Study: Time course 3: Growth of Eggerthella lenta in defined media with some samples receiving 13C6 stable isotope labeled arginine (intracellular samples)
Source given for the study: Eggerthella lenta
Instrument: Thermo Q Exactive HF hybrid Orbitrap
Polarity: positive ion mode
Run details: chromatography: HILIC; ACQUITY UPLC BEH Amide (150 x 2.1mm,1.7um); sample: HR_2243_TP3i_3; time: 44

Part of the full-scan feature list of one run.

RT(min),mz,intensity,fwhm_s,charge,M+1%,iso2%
1.54,99.969,1.0e5,6,-,-,-
1.54,141.972,9.8e4,3,-,-,-
1.54,84.045,8.3e4,10,-,-,-
1.54,539.726,5.3e4,12,-,-,-
1.55,180.138,6.8e4,5,-,-,-
1.55,217.098,6.5e4,17,-,-,-
1.57,214.116,1.7e5,2,-,-,-
1.58,176.103,2.3e5,81,-,-,-
1.58,146.027,7.6e4,29,-,-,-
1.58,136.022,6.7e4,22,-,-,-
1.58,123.081,1.5e5,5,-,-,-
1.58,99.014,1.4e5,6,-,-,-
1.58,214.127,8.9e4,24,-,-,-
1.59,183.029,6.2e4,8,-,-,-
1.61,142.123,6.3e5,4,-,-,-
1.61,233.186,4.0e5,3,-,-,-
1.61,283.074,3.7e5,3,-,-,-
1.61,136.112,3.4e5,4,-,-,-
1.61,124.112,3.3e5,3,-,-,-
1.61,183.985,2.2e5,13,-,-,-
1.61,153.091,2.1e5,3,-,-,-
1.61,326.378,1.9e5,3,-,-,-
1.61,125.096,1.4e5,3,-,-,-
1.61,197.169,6.7e4,10,-,-,-
1.61,293.883,6.1e4,2,-,-,-
1.61,213.974,4.9e4,14,-,-,-
1.61,105.070,4.8e4,7,-,-,-
1.61,177.999,4.7e4,6,-,-,-
1.62,302.269,4.0e5,28,-,-,-
1.62,152.107,2.2e5,3,-,-,-
1.62,135.081,1.0e5,14,-,-,-
1.62,107.086,1.0e5,3,-,-,-
1.62,387.978,6.6e4,2,-,-,-
1.62,137.999,5.0e4,5,-,-,-
1.62,221.994,4.8e4,6,-,-,-
1.62,214.116,1.8e5,5,-,-,-
1.62,388.342,1.2e5,4,-,-,-
1.62,357.348,9.5e4,23,-,-,-
1.62,410.803,6.5e4,4,-,-,-
1.62,208.170,5.9e4,24,-,-,-
1.62,144.992,5.7e4,7,-,-,-
1.62,98.514,5.5e4,6,-,-,-
1.62,178.991,5.0e4,4,-,-,-
1.62,220.170,4.7e4,7,-,-,-
1.63,214.067,2.2e5,10,-,-,-
1.63,89.071,1.5e5,5,-,-,-
1.63,330.246,7.7e4,6,-,-,-
1.63,170.961,4.9e4,12,-,-,-
1.64,212.149,4.1e5,7,-,-,-
1.64,206.139,4.9e4,4,-,-,-
1.65,198.195,8.1e4,4,-,-,-
1.65,177.112,7.0e4,7,-,-,-
1.66,206.995,5.9e5,5,-,-,-
1.66,270.316,5.3e5,3,1,19,-
1.66,240.181,3.0e5,7,-,-,-
1.66,133.086,1.9e5,7,-,-,-
1.66,99.014,1.0e5,2,-,-,-
1.67,347.946,1.1e5,5,-,-,-
1.67,183.003,8.8e4,10,-,-,-
1.67,202.016,6.2e4,4,-,-,-
1.67,205.000,5.2e4,3,-,-,-
1.67,183.962,4.7e4,10,-,-,-
1.68,332.331,5.2e5,3,1,22,-
1.68,196.222,4.6e4,10,-,-,-
1.69,168.123,6.7e5,5,-,-,-
1.69,196.180,2.3e5,22,-,-,-
1.69,214.144,2.0e5,3,-,-,-
1.69,189.052,1.5e5,5,-,-,-
1.69,213.213,1.5e5,6,-,-,-
1.69,146.987,7.6e4,7,-,-,-
1.69,173.128,6.7e4,10,-,-,-
1.69,122.964,5.5e4,20,-,-,-
1.69,337.121,4.8e4,7,-,-,-
1.69,332.316,3.5e5,28,-,-,-
1.69,182.976,3.1e5,25,-,-,-
1.69,196.155,2.9e5,6,-,-,-
1.69,182.978,2.9e5,19,-,-,-
1.69,89.060,2.6e5,7,-,-,-
1.69,341.924,2.2e5,52,-,-,-
1.69,124.076,1.9e5,6,-,-,-
1.69,354.932,1.3e5,42,-,-,-
1.69,200.128,1.2e5,4,-,-,-
1.69,110.060,1.2e5,12,-,-,-
1.69,159.077,1.2e5,48,-,-,-
1.69,152.071,1.0e5,8,-,-,-
1.69,99.014,1.0e5,3,-,-,-
1.69,173.079,7.7e4,4,-,-,-
1.69,284.207,7.5e4,8,-,-,-
1.69,320.884,6.8e4,9,-,-,-
1.69,201.976,6.0e4,16,-,-,-
1.69,220.133,5.7e4,5,-,-,-
1.69,218.154,5.0e4,8,-,-,-
1.69,126.128,4.9e4,8,-,-,-
1.69,494.812,4.5e4,6,-,-,-
1.70,141.929,9.2e4,10,-,-,-
1.70,273.254,7.5e4,14,-,-,-
1.70,536.728,6.9e4,16,-,-,-
1.70,218.011,5.5e4,4,-,-,-
1.70,298.893,4.9e4,6,-,-,-
1.71,505.749,5.0e4,6,-,-,-
